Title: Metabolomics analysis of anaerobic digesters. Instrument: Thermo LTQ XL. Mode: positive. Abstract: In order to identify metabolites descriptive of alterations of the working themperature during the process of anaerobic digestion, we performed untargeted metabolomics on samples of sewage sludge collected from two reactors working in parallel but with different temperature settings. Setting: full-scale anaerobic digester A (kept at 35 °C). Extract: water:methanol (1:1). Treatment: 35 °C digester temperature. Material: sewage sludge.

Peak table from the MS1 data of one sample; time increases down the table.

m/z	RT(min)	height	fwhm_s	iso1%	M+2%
338.967	13.65	9.9e4	38	-	-
436.944	13.65	1.7e4	12	-	-
200.014	13.65	1.6e4	15	-	-
301.984	13.65	9.4e3	9	-	-
164.114	13.67	6.0e4	6	-	-
98.975	13.67	4.5e4	9	-	-
158.982	13.67	1.2e4	12	-	-
223.010	13.67	1.1e4	15	-	-
240.999	13.68	1.3e5	49	7	-
496.956	13.68	1.6e4	27	-	-
139.991	13.68	1.3e4	10	-	-
261.131	13.68	1.0e4	12	-	-
278.955	13.70	7.4e4	46	-	-
183.047	13.70	3.6e4	15	-	-
158.985	13.70	2.4e4	8	-	-
268.103	13.70	2.1e4	10	-	-
166.114	13.70	1.5e4	37	-	-
339.971	13.70	8.7e3	16	-	-
136.940	13.71	1.9e5	23	-	-
240.015	13.71	2.7e4	15	-	-
218.996	13.71	2.7e4	15	-	-
183.061	13.71	1.5e4	34	-	-
114.091	13.71	1.2e4	12	-	-
282.013	13.71	1.1e4	8	-	-
157.998	13.71	8.9e3	10	-	-
163.132	13.71	8.7e3	21	-	-
197.955	13.73	1.5e4	28	-	-
277.478	13.73	1.2e4	13	-	-
262.042	13.73	1.1e4	11	-	-
257.967	13.73	1.0e4	13	-	-
165.109	13.74	2.3e5	14	-	-
200.019	13.74	4.5e4	11	-	-
200.026	13.74	4.4e4	12	-	-
370.295	13.74	1.5e4	68	-	-
305.087	13.74	1.4e4	15	-	-
420.971	13.74	1.3e4	30	-	-
151.096	13.74	1.3e4	39	-	-
60.057	13.74	1.1e4	59	-	-
572.943	13.77	9.8e3	12	-	-
177.007	13.77	8.9e3	20	-	-
256.952	13.82	1.5e4	15	-	-
164.101	13.83	1.8e4	23	-	-
694.436	13.83	8.1e3	6	-	-
77.071	13.84	2.1e4	21	-	-
124.095	13.86	1.2e4	7	-	-
180.987	13.86	1.1e4	8	-	-
98.000	13.86	8.6e3	8	-	-
146.094	13.87	2.0e4	6	-	-
217.104	13.89	1.0e4	11	-	-
391.284	13.89	8.9e3	10	-	-
98.975	13.90	3.9e4	12	-	-
326.068	13.90	2.6e4	10	-	-
158.984	13.90	2.4e4	12	-	-
143.994	13.90	1.0e4	22	-	-
546.399	13.92	1.4e4	5	-	-
325.073	13.93	2.7e4	27	-	-
60.063	13.93	2.6e4	10	-	-
164.116	13.95	3.4e4	6	-	-
167.110	13.95	1.1e4	10	-	-
391.224	13.95	1.0e4	6	-	-
96.921	13.96	1.7e4	15	-	-
197.960	13.96	8.7e3	9	-	-
139.987	13.96	8.6e3	5	-	-
112.896	13.98	1.6e4	4	-	-
151.096	13.98	1.4e4	6	-	-
192.052	13.98	1.2e4	9	-	-
305.156	13.98	9.9e3	8	-	-
192.544	13.98	8.6e3	6	-	-
289.113	13.99	1.0e4	5	-	-
243.287	13.99	8.6e3	9	-	-
309.098	14.02	1.8e4	18	-	-
287.116	14.04	1.1e5	12	-	-
165.116	14.04	1.4e4	10	-	-
114.091	14.05	2.0e4	18	-	-
194.622	14.05	8.3e3	44	-	-
164.106	14.07	6.8e4	20	-	-
200.026	14.07	3.2e4	16	-	-
164.116	14.07	2.2e4	12	-	-
146.980	14.07	9.4e3	12	-	-
164.107	14.08	6.7e4	17	-	-
715.948	14.08	9.1e3	10	-	-
98.975	14.10	3.0e4	10	-	-
200.013	14.10	1.2e4	18	-	-
98.965	14.11	9.4e3	9	-	-
124.086	14.11	8.4e3	11	-	-
158.012	14.13	2.3e5	9	-	-
166.113	14.13	1.8e4	16	-	-
496.956	14.13	1.7e4	10	-	-
164.140	14.13	1.5e4	20	-	-
309.098	14.13	1.4e4	21	-	-
164.079	14.13	1.3e4	11	-	-
256.954	14.13	1.2e4	10	-	-
61.047	14.13	1.2e4	35	-	-
139.990	14.13	1.1e4	43	-	-
123.091	14.14	3.3e5	6	-	-
88.075	14.14	1.0e5	168	-	-
105.042	14.14	2.9e4	17	-	-
567.761	14.14	1.3e4	9	-	-
218.974	14.14	1.1e4	13	-	-
217.104	14.14	1.0e4	12	-	-
693.934	14.18	9.3e3	5	-	-
60.063	14.21	3.0e4	23	-	-
458.350	14.21	8.4e3	10	-	-
98.975	14.23	4.3e4	4	-	-
200.018	14.23	3.6e4	27	-	-
199.982	14.23	8.2e3	26	-	-
296.927	14.23	8.0e3	7	-	-
480.280	14.24	1.3e4	13	-	-
80.993	14.24	1.1e4	6	-	-
201.020	14.24	9.9e3	16	-	-
177.007	14.24	9.5e3	12	-	-
122.964	14.24	8.8e3	12	-	-
165.109	14.26	2.6e5	9	-	-
77.071	14.26	1.8e4	7	-	-
90.525	14.26	1.3e4	25	-	-
420.280	14.26	1.3e4	21	-	-
585.371	14.27	1.5e4	12	-	-
197.955	14.27	1.1e4	17	-	-
546.399	14.27	1.0e4	6	-	-
391.284	14.29	1.1e4	38	-	-
146.099	14.29	1.1e4	27	-	-
158.987	14.29	9.4e3	6	-	-
185.021	14.29	8.7e3	11	-	-
124.024	14.30	3.0e4	19	-	-
180.974	14.30	1.5e4	8	-	-
199.001	14.30	1.4e4	27	-	-
268.102	14.30	1.2e4	16	-	-
153.090	14.30	1.2e4	8	-	-
139.991	14.30	1.1e4	17	-	-
166.053	14.30	1.1e4	25	-	-
223.010	14.30	9.9e3	27	-	-
277.477	14.30	9.7e3	14	-	-
243.287	14.30	9.4e3	14	-	-
301.008	14.32	7.1e4	18	-	-
322.990	14.32	4.0e4	12	-	-
105.042	14.32	2.5e4	27	-	-
338.963	14.32	2.5e4	14	-	-
158.985	14.32	1.9e4	16	-	-
225.022	14.32	1.5e4	6	-	-
191.022	14.32	1.1e4	21	-	-
306.263	14.32	9.4e3	15	-	-
183.061	14.33	2.6e5	16	11	11
202.056	14.33	1.1e5	15	12	-
287.116	14.33	1.0e5	13	-	-
201.072	14.33	5.4e4	16	-	-
266.035	14.33	2.1e4	12	-	-
166.114	14.33	1.6e4	19	-	-
222.026	14.33	1.2e4	12	-	-
168.122	14.33	8.4e3	8	-	-
284.046	14.33	8.2e3	5	-	-
165.050	14.35	2.4e5	9	12	11
282.013	14.35	1.0e5	19	13	19
104.106	14.35	2.2e4	6	-	-
240.986	14.35	1.9e4	16	-	-
326.067	14.35	1.5e4	18	-	-
458.997	14.35	1.2e4	10	-	-
307.062	14.35	1.1e4	6	-	-
203.069	14.35	1.1e4	5	-	-
98.975	14.36	3.3e4	4	-	-
225.072	14.36	3.0e4	14	-	-
300.024	14.36	2.7e4	18	-	-
203.040	14.36	2.1e4	9	-	-
325.073	14.36	2.1e4	13	-	-
164.140	14.36	1.6e4	14	-	-
455.347	14.36	1.4e4	9	-	-
192.052	14.36	1.3e4	16	-	-
194.621	14.36	1.2e4	12	-	-
142.034	14.38	4.8e4	17	-	-
200.019	14.38	4.3e4	12	-	-
398.976	14.38	1.5e4	42	-	-
286.121	14.38	1.4e4	6	-	-
286.108	14.38	1.3e4	7	-	-
262.977	14.38	1.2e4	4	-	-
83.060	14.38	8.2e3	6	-	-
288.117	14.39	1.2e4	27	-	-
104.992	14.41	3.4e4	32	-	-
123.091	14.42	3.7e5	14	-	-
59.060	14.42	2.7e4	7	-	-
206.027	14.42	1.8e4	14	-	-
330.897	14.42	1.1e4	14	-	-
287.116	14.44	8.9e4	28	-	-
239.106	14.44	1.6e4	8	-	-
204.053	14.44	1.4e4	19	-	-
175.118	14.44	1.3e4	29	-	-
143.018	14.45	1.6e4	12	-	-
151.096	14.45	1.3e4	37	-	-
158.012	14.47	2.6e5	18	-	-
185.048	14.47	2.8e4	11	-	-
303.005	14.47	1.1e4	12	-	-
146.093	14.48	2.5e4	4	-	-
344.167	14.48	2.0e4	15	-	-
146.980	14.48	1.7e4	25	-	-
207.159	14.48	1.6e4	7	-	-
167.048	14.48	1.4e4	7	-	-
61.047	14.48	1.3e4	19	-	-
309.099	14.48	1.3e4	11	-	-
155.154	14.48	1.3e4	7	-	-
200.031	14.49	1.8e4	26	-	-
455.348	14.49	9.6e3	12	-	-
256.940	14.51	1.0e4	6	-	-
98.975	14.52	5.1e4	11	-	-
166.113	14.52	1.7e4	12	-	-
117.113	14.52	1.6e4	21	-	-
342.034	14.52	1.2e4	19	-	-
162.989	14.54	1.3e4	19	-	-
411.322	14.54	1.0e4	7	-	-
158.982	14.54	9.4e3	6	-	-
59.059	14.55	2.6e4	12	-	-
90.526	14.57	2.6e4	6	-	-
307.488	14.57	2.3e4	42	-	-
200.013	14.57	2.2e4	12	-	-
200.035	14.57	1.6e4	6	-	-
60.057	14.57	1.1e4	17	-	-
355.945	14.57	1.1e4	7	-	-
218.028	14.58	9.2e3	8	-	-
98.975	14.60	6.2e4	10	-	-
290.513	14.60	1.0e4	9	-	-
208.013	14.60	8.0e3	9	-	-
165.109	14.61	2.5e5	8	-	-
200.042	14.61	2.2e4	16	-	-
164.119	14.61	1.8e4	19	-	-
200.009	14.61	1.5e4	12	-	-
200.026	14.63	6.8e4	20	-	-
200.018	14.63	5.9e4	11	-	-
164.103	14.63	3.4e4	5	-	-
200.031	14.63	2.8e4	12	-	-
158.985	14.63	2.6e4	18	-	-
228.002	14.63	9.9e3	11	-	-
171.149	14.66	5.4e4	114	-	-
81.988	14.66	4.2e4	9	-	-
223.010	14.66	1.7e4	16	-	-
81.520	14.67	2.4e4	9	-	-
344.167	14.67	1.9e4	35	-	-
228.493	14.67	1.7e4	8	-	-
222.026	14.67	1.5e4	19	-	-
391.224	14.67	1.3e4	12	-	-
303.068	14.67	1.1e4	10	-	-
251.044	14.67	8.3e3	9	-	-
474.974	14.69	3.9e4	35	-	-
96.921	14.69	1.7e4	35	-	-
320.523	14.69	1.5e4	25	-	-
199.941	14.69	1.4e4	77	-	-
200.009	14.69	1.3e4	12	-	-
139.992	14.69	1.1e4	6	-	-
200.011	14.69	1.0e4	11	-	-
98.975	14.70	8.0e4	5	-	-
414.953	14.70	7.5e4	43	-	-
150.094	14.70	1.7e4	45	-	-
284.011	14.70	1.0e4	6	-	-
256.964	14.72	2.9e5	44	-	-
256.973	14.72	1.1e5	89	-	-
159.999	14.72	2.4e4	19	-	-
414.320	14.72	2.1e4	32	-	-
356.472	14.72	2.1e4	40	-	-
158.987	14.72	1.9e4	4	-	-
191.022	14.72	1.8e4	21	-	-
386.483	14.72	1.1e4	8	-	-
358.012	14.73	3.9e4	26	-	-
90.525	14.73	2.5e4	13	-	-
611.786	14.73	1.7e4	12	-	-
455.980	14.73	1.3e4	15	-	-
232.929	14.73	9.4e3	11	-	-
185.048	14.73	9.0e3	6	-	-
165.109	14.75	2.8e5	11	-	-
158.986	14.75	2.8e4	12	-	-
572.942	14.75	1.9e4	34	-	-
594.178	14.75	1.3e4	5	-	-
181.981	14.75	9.9e3	18	-	-
279.039	14.75	9.1e3	16	-	-
204.015	14.76	8.6e4	58	-	-
241.049	14.76	7.0e4	52	-	-
218.996	14.76	3.2e4	23	-	-
277.478	14.76	2.3e4	14	-	-
325.073	14.76	1.4e4	15	-	-
167.110	14.76	1.2e4	11	-	-
185.021	14.77	1.7e4	26	-	-
262.042	14.77	1.6e4	27	-	-
611.354	14.77	1.3e4	6	-	-
356.940	14.77	1.3e4	5	-	-
260.957	14.77	1.2e4	14	-	-
239.106	14.77	1.2e4	14	-	-
240.986	14.77	1.2e4	14	-	-
464.305	14.77	1.1e4	8	-	-
330.336	14.77	1.0e4	9	-	-
200.945	14.77	9.8e3	15	-	-
194.623	14.77	8.5e3	31	-	-
158.990	14.77	8.1e3	8	-	-
183.047	14.79	2.6e4	25	-	-
166.113	14.79	2.0e4	21	-	-
241.528	14.80	2.1e4	34	-	-
166.116	14.80	1.1e4	15	-	-
260.044	14.82	2.0e5	71	-	-
354.941	14.82	1.1e5	79	-	-
316.001	14.82	7.5e4	42	-	-
217.049	14.82	7.3e4	56	-	-
377.007	14.82	6.1e4	44	-	-
200.027	14.82	5.9e4	29	-	-
202.027	14.82	4.2e4	19	-	-
158.984	14.82	3.1e4	8	-	-
170.128	14.82	2.9e4	10	-	-
202.019	14.82	2.8e4	45	-	-
77.071	14.82	2.6e4	10	-	-
320.978	14.82	1.7e4	28	-	-
301.983	14.82	1.6e4	47	-	-
305.087	14.82	1.6e4	6	-	-
436.945	14.82	1.4e4	51	-	-
60.057	14.82	1.3e4	14	-	-
157.998	14.82	1.1e4	11	-	-
479.276	14.83	4.3e4	43	-	-
386.483	14.83	1.4e4	10	-	-
147.112	14.83	1.4e4	26	-	-
164.106	14.85	8.4e4	19	-	-
200.018	14.85	6.7e4	16	-	-
246.206	14.85	3.1e4	19	-	-
255.989	14.85	2.5e4	11	-	-
242.087	14.85	2.0e4	35	-	-
165.115	14.85	1.8e4	11	-	-
370.295	14.85	1.2e4	13	-	-
326.067	14.85	1.1e4	33	-	-
415.956	14.85	1.1e4	13	-	-
339.970	14.85	9.4e3	15	-	-
146.094	14.86	2.3e4	20	-	-
261.047	14.86	1.8e4	23	-	-
213.934	14.86	1.7e4	23	-	-
391.284	14.86	1.3e4	12	-	-
620.793	14.86	1.0e4	5	-	-
355.944	14.88	1.6e4	38	-	-
105.042	14.89	1.8e4	20	-	-
201.020	14.89	1.6e4	33	-	-
243.287	14.89	9.7e3	19	-	-
98.000	14.89	9.5e3	19	-	-
98.975	14.91	4.9e4	5	-	-
200.031	14.91	2.7e4	33	-	-
496.956	14.91	1.5e4	52	-	-
256.947	14.92	2.2e4	22	-	-
102.033	14.92	2.1e4	22	-	-
228.001	14.92	1.2e4	6	-	-
83.060	14.92	1.0e4	8	-	-
123.091	14.94	3.7e5	8	-	-
463.306	14.94	1.4e4	5	-	-
182.031	14.95	3.6e4	15	-	-
277.478	14.95	2.2e4	8	-	-
86.517	14.95	9.0e3	5	-	-
611.987	14.97	1.6e4	5	-	-
620.392	14.97	1.1e4	15	-	-
219.022	14.97	9.7e3	12	-	-
200.042	14.98	2.8e4	26	-	-
198.950	14.98	2.6e4	15	-	-
326.066	14.98	1.6e4	8	-	-
143.994	14.98	1.5e4	43	-	-
164.140	14.98	1.4e4	35	-	-
286.120	14.98	1.0e4	8	-	-
208.557	14.98	9.0e3	13	-	-
165.109	15.00	2.5e5	19	6	-
294.929	15.00	4.8e4	21	-	-
435.250	15.00	3.2e4	40	-	-
164.116	15.00	2.9e4	6	-	-
164.171	15.00	2.1e4	154	-	-
177.007	15.00	1.8e4	55	-	-
257.967	15.00	1.7e4	79	-	-
286.106	15.00	1.2e4	7	-	-
452.918	15.00	1.1e4	15	-	-
98.964	15.00	8.7e3	19	-	-
287.116	15.01	9.2e4	18	18	-
81.987	15.01	7.1e4	15	-	-
256.951	15.01	3.3e4	8	-	-
523.302	15.01	3.3e4	35	-	-
90.525	15.01	3.0e4	4	-	-
391.225	15.01	1.3e4	19	-	-
199.180	15.01	1.1e4	23	-	-
378.010	15.01	1.0e4	6	-	-
260.957	15.01	9.9e3	12	-	-
268.102	15.01	9.0e3	15	-	-
203.031	15.02	8.9e3	12	-	-
102.033	15.04	1.4e4	9	-	-
193.142	15.04	1.1e4	9	-	-
112.895	15.05	1.5e4	23	-	-
131.162	15.05	1.0e4	9	-	-
88.075	15.07	9.9e4	36	-	-
114.091	15.07	2.6e4	39	-	-
262.042	15.07	1.1e4	10	-	-
82.026	15.07	1.0e4	8	-	-
303.067	15.08	1.2e4	12	-	-
620.793	15.08	9.0e3	6	-	-
158.012	15.10	3.5e5	4	-	-
237.978	15.10	2.9e4	82	-	-
176.139	15.10	2.3e4	35	-	-
256.946	15.10	2.1e4	8	-	-
104.107	15.10	1.9e4	24	-	-
139.990	15.10	1.5e4	17	-	-
243.287	15.10	1.1e4	20	-	-
199.982	15.10	1.0e4	4	-	-
204.995	15.10	9.0e3	11	-	-
212.086	15.11	1.0e4	16	-	-
181.981	15.11	9.7e3	8	-	-
239.106	15.11	9.3e3	23	-	-
200.063	15.13	8.2e3	6	-	-
200.018	15.14	3.7e4	4	-	-
167.110	15.14	9.9e3	5	-	-
259.060	15.16	1.8e4	42	-	-
